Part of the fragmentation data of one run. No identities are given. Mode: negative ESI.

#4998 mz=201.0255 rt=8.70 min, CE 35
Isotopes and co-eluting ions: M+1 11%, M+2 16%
50.5198 12
54.0093 13
55.4720 14
58.0436 11
59.0135 100
88.2217 13
96.4672 15
132.6307 12
176.3041 13

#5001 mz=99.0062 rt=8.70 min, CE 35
59.0133 60
60.9926 100
88.9025 26
93.0858 24

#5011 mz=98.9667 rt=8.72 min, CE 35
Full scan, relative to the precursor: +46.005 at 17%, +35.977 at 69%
57.0496 22
59.0133 84
60.9928 100
77.9459 22

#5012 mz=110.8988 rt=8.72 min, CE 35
57.4297 72
61.4450 67
61.7886 68
62.8798 76
89.0483 76
89.1850 82
93.2813 68
95.5738 100

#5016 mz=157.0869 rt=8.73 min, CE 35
59.0135 100

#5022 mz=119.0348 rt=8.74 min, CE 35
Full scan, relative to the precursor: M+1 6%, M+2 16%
59.0135 100

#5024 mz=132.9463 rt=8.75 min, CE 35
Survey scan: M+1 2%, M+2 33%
59.0135 100
64.0655 15
71.0133 57
115.0031 42

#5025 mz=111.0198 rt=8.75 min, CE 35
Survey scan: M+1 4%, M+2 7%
55.1852 36
59.7346 34
65.6734 33
68.7544 35
83.8760 36
111.0195 100

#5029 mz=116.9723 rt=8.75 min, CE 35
59.0135 100
64.3614 47
73.0292 54
86.4473 47
99.9251 59
113.6366 47

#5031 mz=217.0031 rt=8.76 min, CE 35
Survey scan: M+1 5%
57.9005 7
59.0135 100
67.8944 7
174.9920 30

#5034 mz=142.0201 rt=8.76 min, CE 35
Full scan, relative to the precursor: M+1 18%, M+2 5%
59.0135 100
60.0167 16
84.9600 3
111.8783 4

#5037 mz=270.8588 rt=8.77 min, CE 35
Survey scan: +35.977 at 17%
59.0135 77
79.9208 56
82.0789 53
106.9811 55
149.9678 58
149.9986 100
150.0051 89
150.0169 61
194.0347 59
206.8480 65

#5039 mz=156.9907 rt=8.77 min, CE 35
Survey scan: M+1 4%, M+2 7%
59.0135 100

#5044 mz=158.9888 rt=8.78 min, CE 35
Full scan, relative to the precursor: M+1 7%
59.0135 100
60.0168 4
61.0176 6

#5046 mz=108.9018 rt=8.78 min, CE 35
66.8046 92
95.9975 90
100.2101 92
101.5367 100

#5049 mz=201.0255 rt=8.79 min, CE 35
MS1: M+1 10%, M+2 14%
52.2817 13
59.0135 100
68.3057 13
115.9825 15
130.1271 14
136.3316 14

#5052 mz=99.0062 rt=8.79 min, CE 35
50.6219 26
53.1332 30
57.8642 26
59.0134 71
60.9926 100
63.1305 28
67.0352 26
81.7892 25
88.5610 25
94.5212 24

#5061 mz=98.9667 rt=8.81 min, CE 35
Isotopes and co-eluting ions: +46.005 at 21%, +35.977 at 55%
59.0134 62
60.9926 100
62.9355 25
87.1181 26

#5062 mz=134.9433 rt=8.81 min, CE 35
59.0134 79
92.0248 95
99.9253 100

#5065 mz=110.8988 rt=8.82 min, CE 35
57.4237 78
60.3622 86
76.3453 94
76.6478 100
79.9164 92
86.7996 84
106.3969 88
108.1548 92

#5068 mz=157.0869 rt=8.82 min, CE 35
59.0135 100

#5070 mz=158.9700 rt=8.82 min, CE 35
59.0135 100
60.0168 3
61.0176 5

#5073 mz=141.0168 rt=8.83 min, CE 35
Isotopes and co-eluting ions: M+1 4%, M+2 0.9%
59.0135 100

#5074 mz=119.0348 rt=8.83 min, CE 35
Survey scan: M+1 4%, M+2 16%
59.0135 100

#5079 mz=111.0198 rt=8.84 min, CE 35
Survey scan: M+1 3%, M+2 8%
59.7237 41
64.7024 41
66.6612 37
68.1880 40
69.4681 40
71.2693 37
74.8964 40
101.8324 41
106.2845 37
111.0196 100

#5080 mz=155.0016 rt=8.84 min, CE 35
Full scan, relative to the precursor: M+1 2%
59.0135 100
76.9695 2

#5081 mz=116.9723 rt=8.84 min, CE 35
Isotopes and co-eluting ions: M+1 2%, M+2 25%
59.0134 100
73.0290 56
75.0082 81
99.9252 66
104.9212 61

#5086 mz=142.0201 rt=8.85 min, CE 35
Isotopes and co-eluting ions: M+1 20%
55.1091 5
59.0135 100
60.0168 25
108.3646 4
110.4975 4
132.2167 4

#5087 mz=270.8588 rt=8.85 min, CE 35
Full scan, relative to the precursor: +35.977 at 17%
58.9471 47
59.0133 100
88.9496 43
113.1321 46
250.7342 48

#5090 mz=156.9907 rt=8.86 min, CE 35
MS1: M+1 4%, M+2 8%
59.0135 100

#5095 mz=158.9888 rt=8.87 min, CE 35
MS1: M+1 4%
59.0135 100
60.0168 3
61.0176 5

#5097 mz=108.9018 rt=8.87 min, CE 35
63.6348 100
64.4110 84
66.7089 79
73.6515 90
83.9909 88
88.3432 84
102.2407 82

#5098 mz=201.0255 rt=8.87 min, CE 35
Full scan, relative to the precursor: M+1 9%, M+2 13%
55.4122 9
55.4172 11
56.2281 11
57.9154 9
59.0135 100
70.0538 11
78.7441 12

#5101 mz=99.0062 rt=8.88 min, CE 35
51.1174 21
55.8156 22
59.0135 57
60.9927 100
80.6175 20

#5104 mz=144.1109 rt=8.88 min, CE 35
55.9797 53
60.0168 48
61.9879 100
64.9594 42
88.0117 41
99.9255 58
102.8765 46

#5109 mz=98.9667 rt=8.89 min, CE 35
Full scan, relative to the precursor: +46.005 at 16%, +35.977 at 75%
59.0134 73
60.9928 100
75.5427 19
78.7918 19
92.8181 23
97.3343 23

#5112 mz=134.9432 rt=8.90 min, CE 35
59.0134 100
72.8960 42
91.9204 51
107.0356 54

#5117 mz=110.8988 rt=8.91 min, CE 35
71.0598 100
97.0436 72
109.1320 73

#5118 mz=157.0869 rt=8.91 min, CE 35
59.0135 100

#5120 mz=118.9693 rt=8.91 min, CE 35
59.0135 100

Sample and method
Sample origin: Vibrio cholerae
Acquired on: Thermo Fusion Orbitrap
Material: bacterial cells
Method: hilic neg
Strain: N16961 background
This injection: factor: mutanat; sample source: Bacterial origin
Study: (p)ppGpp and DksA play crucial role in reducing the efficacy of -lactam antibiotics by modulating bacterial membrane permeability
